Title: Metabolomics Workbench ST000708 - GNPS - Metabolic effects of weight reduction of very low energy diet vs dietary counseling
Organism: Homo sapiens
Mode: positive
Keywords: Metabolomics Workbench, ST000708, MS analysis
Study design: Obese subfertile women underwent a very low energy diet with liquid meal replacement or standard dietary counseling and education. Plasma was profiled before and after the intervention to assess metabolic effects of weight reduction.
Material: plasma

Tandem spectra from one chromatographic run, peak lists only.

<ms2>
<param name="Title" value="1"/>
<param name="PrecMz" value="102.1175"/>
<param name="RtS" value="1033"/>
<ms2>
  <ion m_z="74.098" abundance="0.125"/>
  <ion m_z="60.083" abundance="0.498"/>
  <ion m_z="60.047" abundance="1.000"/>
  <ion m_z="58.068" abundance="0.176"/>
</ms2>
</ms2>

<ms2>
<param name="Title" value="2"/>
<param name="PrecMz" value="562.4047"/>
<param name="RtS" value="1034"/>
<ms2>
  <ion m_z="562.402" abundance="1.000"/>
  <ion m_z="553.376" abundance="0.026"/>
  <ion m_z="527.897" abundance="0.019"/>
  <ion m_z="502.261" abundance="0.013"/>
  <ion m_z="502.182" abundance="0.025"/>
  <ion m_z="502.125" abundance="0.013"/>
  <ion m_z="502.069" abundance="0.025"/>
  <ion m_z="489.296" abundance="0.022"/>
  <ion m_z="489.267" abundance="0.012"/>
  <ion m_z="419.229" abundance="0.023"/>
  <ion m_z="373.420" abundance="0.022"/>
  <ion m_z="359.178" abundance="0.016"/>
  <ion m_z="317.123" abundance="0.015"/>
  <ion m_z="88.114" abundance="0.271"/>
</ms2>
</ms2>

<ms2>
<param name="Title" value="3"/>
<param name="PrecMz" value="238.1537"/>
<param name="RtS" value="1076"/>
<ms2>
  <ion m_z="238.154" abundance="1.000"/>
  <ion m_z="221.151" abundance="0.268"/>
  <ion m_z="210.131" abundance="0.078"/>
  <ion m_z="196.979" abundance="0.094"/>
  <ion m_z="196.142" abundance="0.275"/>
  <ion m_z="196.105" abundance="0.128"/>
  <ion m_z="179.079" abundance="0.065"/>
  <ion m_z="177.947" abundance="0.251"/>
  <ion m_z="165.092" abundance="0.069"/>
  <ion m_z="155.081" abundance="0.107"/>
  <ion m_z="154.098" abundance="0.113"/>
  <ion m_z="154.064" abundance="0.100"/>
  <ion m_z="137.067" abundance="0.076"/>
  <ion m_z="137.037" abundance="0.126"/>
  <ion m_z="136.920" abundance="0.506"/>
  <ion m_z="127.088" abundance="0.067"/>
  <ion m_z="122.055" abundance="0.083"/>
  <ion m_z="99.977" abundance="0.086"/>
  <ion m_z="98.976" abundance="0.134"/>
  <ion m_z="88.113" abundance="0.323"/>
  <ion m_z="84.082" abundance="0.197"/>
  <ion m_z="56.970" abundance="0.075"/>
</ms2>
</ms2>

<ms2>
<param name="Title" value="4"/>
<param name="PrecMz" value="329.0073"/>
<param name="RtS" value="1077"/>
<ms2>
  <ion m_z="329.005" abundance="0.976"/>
  <ion m_z="270.148" abundance="0.060"/>
  <ion m_z="252.997" abundance="0.394"/>
  <ion m_z="251.001" abundance="0.159"/>
  <ion m_z="176.986" abundance="0.130"/>
  <ion m_z="174.990" abundance="0.354"/>
  <ion m_z="98.984" abundance="1.000"/>
</ms2>
</ms2>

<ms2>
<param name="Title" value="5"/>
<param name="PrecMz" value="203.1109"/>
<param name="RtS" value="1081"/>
<ms2>
  <ion m_z="203.110" abundance="0.335"/>
  <ion m_z="143.056" abundance="0.854"/>
  <ion m_z="143.021" abundance="0.166"/>
  <ion m_z="111.003" abundance="0.085"/>
  <ion m_z="101.974" abundance="0.075"/>
  <ion m_z="101.008" abundance="0.740"/>
  <ion m_z="84.996" abundance="0.045"/>
  <ion m_z="82.998" abundance="1.000"/>
</ms2>
</ms2>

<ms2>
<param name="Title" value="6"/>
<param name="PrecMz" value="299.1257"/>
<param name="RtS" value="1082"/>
<ms2>
  <ion m_z="299.124" abundance="0.583"/>
  <ion m_z="282.184" abundance="0.151"/>
  <ion m_z="280.936" abundance="0.067"/>
  <ion m_z="243.066" abundance="0.502"/>
  <ion m_z="238.985" abundance="0.046"/>
  <ion m_z="216.950" abundance="0.152"/>
  <ion m_z="196.918" abundance="0.056"/>
  <ion m_z="186.999" abundance="1.000"/>
  <ion m_z="180.977" abundance="0.063"/>
  <ion m_z="135.001" abundance="0.046"/>
  <ion m_z="130.937" abundance="0.799"/>
  <ion m_z="98.975" abundance="0.050"/>
  <ion m_z="96.950" abundance="0.180"/>
  <ion m_z="57.073" abundance="0.166"/>
</ms2>
</ms2>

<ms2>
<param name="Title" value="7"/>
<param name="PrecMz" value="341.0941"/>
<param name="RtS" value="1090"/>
<ms2>
  <ion m_z="341.093" abundance="1.000"/>
  <ion m_z="281.055" abundance="0.045"/>
  <ion m_z="280.972" abundance="0.074"/>
  <ion m_z="280.940" abundance="0.066"/>
  <ion m_z="280.923" abundance="0.047"/>
  <ion m_z="265.058" abundance="0.064"/>
  <ion m_z="260.957" abundance="0.051"/>
  <ion m_z="258.957" abundance="0.073"/>
  <ion m_z="251.050" abundance="0.071"/>
  <ion m_z="236.960" abundance="0.056"/>
  <ion m_z="236.937" abundance="0.071"/>
  <ion m_z="229.047" abundance="0.089"/>
  <ion m_z="221.018" abundance="0.067"/>
  <ion m_z="220.945" abundance="0.201"/>
  <ion m_z="218.974" abundance="0.097"/>
  <ion m_z="202.957" abundance="0.051"/>
  <ion m_z="194.926" abundance="0.039"/>
  <ion m_z="182.073" abundance="0.059"/>
  <ion m_z="176.935" abundance="0.042"/>
  <ion m_z="165.069" abundance="0.052"/>
  <ion m_z="152.913" abundance="0.039"/>
  <ion m_z="152.063" abundance="0.067"/>
</ms2>
</ms2>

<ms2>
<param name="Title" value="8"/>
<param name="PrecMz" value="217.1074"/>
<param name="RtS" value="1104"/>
<ms2>
  <ion m_z="217.104" abundance="0.280"/>
  <ion m_z="158.012" abundance="0.052"/>
  <ion m_z="157.053" abundance="0.055"/>
  <ion m_z="157.017" abundance="0.378"/>
  <ion m_z="156.936" abundance="0.040"/>
  <ion m_z="155.069" abundance="0.052"/>
  <ion m_z="114.918" abundance="0.155"/>
  <ion m_z="98.976" abundance="1.000"/>
  <ion m_z="54.989" abundance="0.087"/>
</ms2>
</ms2>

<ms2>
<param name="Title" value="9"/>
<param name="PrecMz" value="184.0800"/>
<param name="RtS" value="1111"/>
<ms2>
  <ion m_z="184.081" abundance="0.440"/>
  <ion m_z="143.056" abundance="0.440"/>
  <ion m_z="142.979" abundance="0.052"/>
  <ion m_z="142.095" abundance="0.077"/>
  <ion m_z="124.024" abundance="0.663"/>
  <ion m_z="111.003" abundance="0.046"/>
  <ion m_z="101.950" abundance="0.115"/>
  <ion m_z="101.020" abundance="0.060"/>
  <ion m_z="101.009" abundance="0.391"/>
  <ion m_z="82.999" abundance="1.000"/>
</ms2>
</ms2>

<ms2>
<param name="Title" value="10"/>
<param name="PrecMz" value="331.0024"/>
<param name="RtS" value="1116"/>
<ms2>
  <ion m_z="331.000" abundance="1.000"/>
  <ion m_z="314.145" abundance="0.408"/>
  <ion m_z="312.926" abundance="0.093"/>
  <ion m_z="270.925" abundance="0.054"/>
  <ion m_z="270.906" abundance="0.054"/>
  <ion m_z="257.967" abundance="0.137"/>
  <ion m_z="256.998" abundance="0.074"/>
  <ion m_z="254.997" abundance="0.147"/>
  <ion m_z="252.999" abundance="0.330"/>
  <ion m_z="228.894" abundance="0.080"/>
  <ion m_z="211.033" abundance="0.053"/>
  <ion m_z="208.915" abundance="0.057"/>
  <ion m_z="206.091" abundance="0.146"/>
  <ion m_z="205.093" abundance="0.071"/>
  <ion m_z="176.989" abundance="0.381"/>
  <ion m_z="174.990" abundance="0.235"/>
  <ion m_z="150.026" abundance="0.165"/>
  <ion m_z="149.021" abundance="0.301"/>
  <ion m_z="100.988" abundance="0.129"/>
  <ion m_z="98.985" abundance="0.910"/>
  <ion m_z="92.057" abundance="0.088"/>
  <ion m_z="91.056" abundance="0.264"/>
</ms2>
</ms2>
